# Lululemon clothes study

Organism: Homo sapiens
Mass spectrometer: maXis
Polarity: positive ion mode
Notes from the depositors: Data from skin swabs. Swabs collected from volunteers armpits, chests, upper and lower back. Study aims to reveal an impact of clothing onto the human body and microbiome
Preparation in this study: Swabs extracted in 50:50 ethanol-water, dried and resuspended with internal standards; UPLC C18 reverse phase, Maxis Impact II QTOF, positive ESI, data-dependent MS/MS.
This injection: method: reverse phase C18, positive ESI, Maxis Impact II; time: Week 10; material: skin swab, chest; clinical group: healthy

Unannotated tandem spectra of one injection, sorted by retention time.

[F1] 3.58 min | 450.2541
450.2532 = 100; 430.3306 = 91; 183.0969 = 74; 400.1155 = 70; 432.1626 = 68; 228.1515 = 66; 269.1734 = 66; 349.2385 = 64;
241.1024 = 62; 335.1447 = 62; 167.1491 = 60; 416.1879 = 60; 435.2856 = 60; 199.1357 = 58; 212.1102 = 58; 299.0756 = 57;
209.0852 = 55; 420.2075 = 55; 295.1592 = 53; 435.2399 = 53; 169.0960 = 51; 177.1291 = 51

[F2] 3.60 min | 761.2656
181.0500 = 100; 401.1588 = 31; 283.1606 = 17; 182.0542 = 17; 217.0871 = 17; 168.1470 = 15; 265.1062 = 15; 343.1041 = 14;
325.0963 = 13; 435.2940 = 13; 367.2087 = 13; 706.5972 = 13; 712.5439 = 13; 209.0787 = 12; 280.1635 = 12; 444.2729 = 12;
165.0906 = 12; 263.2598 = 12; 364.1431 = 12; 162.0724 = 12; 167.0693 = 12; 225.0787 = 12

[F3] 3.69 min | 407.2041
407.2065 = 100; 251.1284 = 28; 389.2032 = 22; 405.1994 = 20; 226.0634 = 15; 230.1086 = 14; 293.1337 = 14; 391.1882 = 14;
245.1429 = 13; 275.1205 = 13; 302.1391 = 13; 398.7237 = 12; 189.1094 = 12; 225.1451 = 12; 252.1290 = 12; 294.1342 = 12;
314.1890 = 12; 235.1312 = 12; 275.1667 = 12; 87.8620 = 11; 147.1021 = 11; 249.1142 = 11

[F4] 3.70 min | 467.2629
467.2661 = 100; 465.2494 = 52; 365.1938 = 37; 267.1542 = 36; 424.1286 = 36; 413.2286 = 29; 217.1523 = 28; 173.1605 = 27;
377.1911 = 25; 209.0792 = 25; 251.1310 = 25; 378.1780 = 25; 464.2733 = 25; 249.1133 = 24; 365.0872 = 23; 191.1111 = 22;
131.0517 = 21; 239.0974 = 21; 372.2144 = 21; 117.0890 = 21; 129.0532 = 21; 153.0891 = 21

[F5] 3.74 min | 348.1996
311.2224 = 100; 257.1820 = 67; 256.1802 = 65; 113.0599 = 63; 175.1522 = 60; 247.2140 = 60; 99.0439 = 58; 263.0952 = 58;
300.1805 = 58; 211.1685 = 54; 190.1676 = 50; 284.1779 = 50; 130.0366 = 48; 193.1534 = 48; 227.0731 = 48; 322.0522 = 48;
189.1309 = 46; 275.2025 = 46; 287.1230 = 46; 235.1349 = 42; 236.1927 = 42; 93.0682 = 40

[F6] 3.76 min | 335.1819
335.1819 = 100; 177.0500 = 27; 167.0723 = 22; 227.0405 = 22; 232.1521 = 21; 189.0929 = 18; 261.1000 = 18; 285.0990 = 18;
270.1126 = 16; 290.0431 = 16; 101.0580 = 16; 113.0580 = 16; 274.1534 = 16; 223.0939 = 15; 313.0392 = 15; 319.1894 = 14;
284.1751 = 14; 329.8547 = 14; 201.0546 = 13; 319.2854 = 13; 305.1233 = 12; 317.0795 = 12

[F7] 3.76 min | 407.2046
407.2031 = 100; 187.1127 = 33; 405.2133 = 32; 220.1263 = 27; 251.1236 = 27; 369.1891 = 27; 285.0217 = 25; 291.1712 = 25;
153.0915 = 24; 225.1600 = 23; 371.1278 = 23; 355.0918 = 22; 264.1142 = 22; 167.0749 = 21; 209.1166 = 21; 278.0316 = 21;
293.1308 = 21; 331.1472 = 21; 175.1156 = 20; 189.0874 = 20; 215.1262 = 20; 129.0531 = 19

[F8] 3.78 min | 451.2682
451.2672 = 100; 431.2238 = 46; 449.2593 = 44; 245.1391 = 27; 288.1201 = 22; 124.0842 = 21; 233.0879 = 20; 267.1541 = 20;
133.0703 = 20; 126.1021 = 19; 225.0825 = 19; 225.1171 = 19; 279.1620 = 18; 322.0138 = 18; 437.2546 = 18; 255.1269 = 17;
281.1620 = 17; 149.0967 = 17; 191.1057 = 17; 206.1068 = 17; 298.1681 = 17; 121.0329 = 16

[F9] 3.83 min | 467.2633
467.2643 = 100; 465.2358 = 65; 139.0488 = 41; 207.0938 = 28; 227.1302 = 28; 155.1071 = 27; 208.0751 = 27; 117.0737 = 26;
125.0908 = 26; 167.0875 = 26; 225.1148 = 26; 163.1111 = 25; 359.1746 = 25; 203.0726 = 24; 245.1362 = 24; 253.9158 = 24;
422.3210 = 24; 435.7183 = 24; 352.1904 = 24; 215.0324 = 23; 240.1419 = 23; 365.1837 = 23

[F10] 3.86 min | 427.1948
427.1935 = 100; 425.2154 = 48; 225.1108 = 37; 153.0940 = 15; 355.1204 = 13; 209.0804 = 12; 239.9912 = 12; 111.0742 = 11;
129.0962 = 11; 203.1071 = 11; 379.2749 = 11; 217.1044 = 11; 382.1153 = 11; 124.0819 = 11; 249.0874 = 11; 345.1652 = 11;
369.2046 = 10; 392.2124 = 10; 155.1386 = 10; 217.0731 = 10; 327.1262 = 10; 251.1251 = 10

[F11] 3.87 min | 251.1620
251.1608 = 100; 151.1169 = 18; 230.1118 = 17; 157.1044 = 15; 130.0506 = 14; 133.1047 = 14; 109.0665 = 12; 210.1029 = 12;
170.0484 = 12; 113.0602 = 11; 237.0848 = 11; 139.0327 = 11; 171.0966 = 10; 233.1426 = 9; 234.1563 = 9; 136.0758 = 7;
237.1431 = 6; 161.0629 = 4; 233.1153 = 4

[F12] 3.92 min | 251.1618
251.1602 = 100; 169.1297 = 16; 107.0725 = 15; 204.1409 = 15; 233.1145 = 15; 209.9781 = 13; 233.1479 = 13; 98.9745 = 12;
125.0929 = 12; 175.0783 = 12; 233.0871 = 11; 227.0520 = 11; 163.0753 = 9; 159.1171 = 9; 205.1551 = 8; 235.1683 = 8

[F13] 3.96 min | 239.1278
163.0754 = 100; 177.0417 = 33; 194.0928 = 30; 97.0287 = 29; 161.1332 = 29; 223.1331 = 28; 199.0290 = 27; 223.0964 = 27;
105.0351 = 25; 193.1248 = 23; 230.0959 = 22; 96.0777 = 21; 154.0932 = 21; 217.0197 = 21; 195.0845 = 20; 221.1582 = 20;
223.1797 = 20; 195.1068 = 18; 164.0815 = 17; 175.0889 = 17; 175.0310 = 13

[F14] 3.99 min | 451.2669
451.2660 = 100; 449.2510 = 29; 449.2133 = 24; 278.1739 = 19; 289.1671 = 19; 441.1557 = 18; 264.1331 = 17; 325.1725 = 17;
174.0996 = 17; 234.0399 = 16; 335.1841 = 16; 433.2594 = 16; 120.0727 = 16; 212.1046 = 15; 335.1915 = 15; 337.1165 = 15;
399.2219 = 15; 153.0838 = 15; 229.1183 = 15; 252.1196 = 15; 290.1172 = 15; 433.1893 = 15

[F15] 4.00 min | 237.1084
237.1112 = 100; 163.0749 = 56; 105.0338 = 32; 215.0469 = 23; 217.1225 = 23; 173.1182 = 22; 163.1009 = 20; 219.1402 = 20;
193.1285 = 19; 203.1123 = 19; 159.1147 = 18; 168.0696 = 16; 203.0839 = 15; 191.1520 = 13

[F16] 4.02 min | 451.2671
451.2657 = 100; 449.2489 = 64; 243.1601 = 26; 300.9210 = 24; 261.1090 = 23; 227.1295 = 23; 335.1795 = 22; 431.2738 = 21;
193.0896 = 18; 275.0900 = 18; 181.0761 = 18; 433.2575 = 18; 433.3226 = 17; 109.0615 = 16; 225.1116 = 16; 249.1558 = 16;
396.2371 = 16; 166.0922 = 16; 232.1758 = 16; 261.1802 = 16; 149.0597 = 15; 191.1051 = 15

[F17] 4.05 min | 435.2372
401.2224 = 100; 245.1375 = 93; 435.2348 = 84; 213.1153 = 62; 231.1220 = 59; 246.1399 = 52; 121.1007 = 47; 189.1167 = 46;
251.1293 = 44; 383.2049 = 43; 433.2148 = 41; 433.2618 = 40; 91.0563 = 37; 181.0872 = 37; 238.0974 = 37; 319.1927 = 37;
402.2205 = 36; 433.1866 = 36; 211.1372 = 34; 265.1431 = 34; 309.2067 = 34; 228.1309 = 33

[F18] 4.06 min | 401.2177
401.2170 = 100; 227.1311 = 33; 249.1120 = 26; 383.1938 = 25; 241.1028 = 23; 125.0983 = 22; 383.1470 = 20; 95.0849 = 19;
383.2195 = 19; 224.0555 = 18; 194.1568 = 17; 225.0671 = 17; 227.1616 = 17; 231.0935 = 17; 242.0500 = 17; 323.0897 = 17;
339.1236 = 17; 367.2297 = 17; 171.1018 = 16; 244.1521 = 16; 317.1430 = 16; 345.2424 = 16

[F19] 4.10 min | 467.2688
467.2722 = 100; 465.2495 = 42; 449.2649 = 40; 450.2664 = 34; 265.1439 = 30; 140.0792 = 28; 465.4144 = 24; 211.1312 = 24;
261.1162 = 24; 169.1065 = 23; 464.2337 = 23; 173.0946 = 23; 211.0444 = 23; 133.0916 = 22; 308.1147 = 21; 157.1040 = 19;
407.2661 = 19; 177.1027 = 18; 351.1693 = 18; 353.2286 = 18; 431.2816 = 18; 432.2126 = 18

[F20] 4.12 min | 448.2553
227.1272 = 100; 433.2489 = 60; 189.1131 = 43; 325.2234 = 39; 107.0851 = 38; 290.1652 = 38; 323.1223 = 38; 413.2162 = 38;
157.0743 = 37; 221.1528 = 37; 261.1147 = 37; 446.2251 = 37; 123.0834 = 36; 157.1517 = 36; 393.2193 = 36; 446.3038 = 36;
429.2046 = 34; 233.0755 = 33; 367.1944 = 33; 149.0966 = 32; 155.0726 = 31; 233.1120 = 31

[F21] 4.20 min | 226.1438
207.1349 = 100; 209.1548 = 88; 209.1133 = 75; 93.1009 = 65; 121.1027 = 65; 167.1415 = 65; 123.0809 = 60; 127.1074 = 60;
141.0874 = 60; 149.0647 = 60; 191.1080 = 60; 95.0867 = 53; 179.1090 = 53; 211.1369 = 50; 150.1022 = 47; 180.1342 = 45;
147.1162 = 38

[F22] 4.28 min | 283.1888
219.1399 = 100; 283.1887 = 51; 177.0925 = 32; 266.1505 = 28; 220.1418 = 23; 113.0622 = 22; 178.1089 = 22; 248.1358 = 21;
179.1042 = 19; 205.1271 = 19; 225.1480 = 19; 246.2197 = 19; 275.1302 = 19; 95.0849 = 18; 170.1183 = 17; 265.2611 = 17;
197.0704 = 16; 264.1950 = 16; 281.1383 = 16; 150.0659 = 15; 207.0683 = 15; 219.0609 = 15

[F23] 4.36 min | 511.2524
511.2496 = 100; 509.2687 = 40; 473.2464 = 30; 508.3004 = 27; 491.3130 = 26; 508.8177 = 24; 107.0853 = 23; 240.2281 = 23;
289.1353 = 23; 265.0475 = 23; 337.1725 = 22; 125.0979 = 21; 175.1133 = 21; 495.2665 = 21; 189.0467 = 21; 285.1768 = 21;
371.1783 = 21; 430.3158 = 21; 172.1193 = 20; 252.1616 = 20; 459.2541 = 20; 485.2001 = 20

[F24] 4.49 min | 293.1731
293.1724 = 100; 175.1470 = 33; 276.2077 = 32; 215.1608 = 28; 109.1036 = 27; 209.1277 = 27; 291.1289 = 27; 181.0173 = 25;
284.1410 = 24; 229.0580 = 23; 237.0841 = 23; 189.0844 = 21; 259.1677 = 21; 163.1111 = 20; 226.1497 = 20; 277.0424 = 20;
177.0868 = 19; 231.1394 = 19; 172.1344 = 19; 259.1339 = 19; 277.2015 = 19; 181.0896 = 18

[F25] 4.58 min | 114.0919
114.0930 = 100; 96.1304 = 13

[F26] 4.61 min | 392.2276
113.0598 = 100; 392.2311 = 30; 114.0616 = 10; 121.1050 = 5; 251.0963 = 5; 113.1023 = 5; 328.0087 = 5; 375.2056 = 5;
209.1509 = 4; 112.9710 = 4; 201.1503 = 4; 279.1181 = 4; 229.1908 = 4; 383.2015 = 4; 165.1240 = 4; 375.2684 = 4;
112.9943 = 4; 271.1147 = 4; 283.1523 = 4; 299.1965 = 4; 187.0716 = 3; 277.1519 = 3

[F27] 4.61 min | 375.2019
113.0602 = 100; 279.2246 = 11; 184.1064 = 11; 85.0308 = 10; 197.0534 = 10; 341.2428 = 10; 259.1628 = 10; 202.0552 = 9;
299.0621 = 9; 320.1824 = 9; 240.1852 = 8; 276.1648 = 8; 95.0771 = 7; 193.0843 = 7; 281.9065 = 7; 311.1881 = 7;
373.2173 = 7; 139.1005 = 7; 309.1399 = 7; 114.0616 = 7; 233.1208 = 7; 295.1900 = 7

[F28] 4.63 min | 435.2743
435.2747 = 100; 433.2285 = 39; 257.1547 = 27; 113.0602 = 26; 114.0648 = 23; 287.0795 = 23; 409.1456 = 23; 105.0709 = 22;
253.0917 = 22; 233.0845 = 21; 252.9745 = 21; 419.2781 = 21; 433.2618 = 21; 238.1589 = 20; 125.0932 = 20; 167.0645 = 18;
275.1269 = 18; 316.1899 = 18; 353.2291 = 18; 399.2485 = 18; 400.2041 = 18; 419.2373 = 18

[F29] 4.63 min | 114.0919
114.0918 = 100; 97.0662 = 11

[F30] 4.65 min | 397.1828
397.1810 = 100; 348.1600 = 36; 223.1765 = 34; 232.1758 = 31; 137.0690 = 31; 303.1809 = 31; 395.2458 = 30; 203.1320 = 28;
379.0177 = 28; 280.1936 = 27; 360.2015 = 27; 151.0331 = 26; 377.2364 = 26; 129.0935 = 25; 181.0520 = 24; 189.1390 = 24;
352.2632 = 24; 380.2361 = 24; 183.1372 = 22; 291.2000 = 22; 102.0772 = 21; 193.1283 = 21
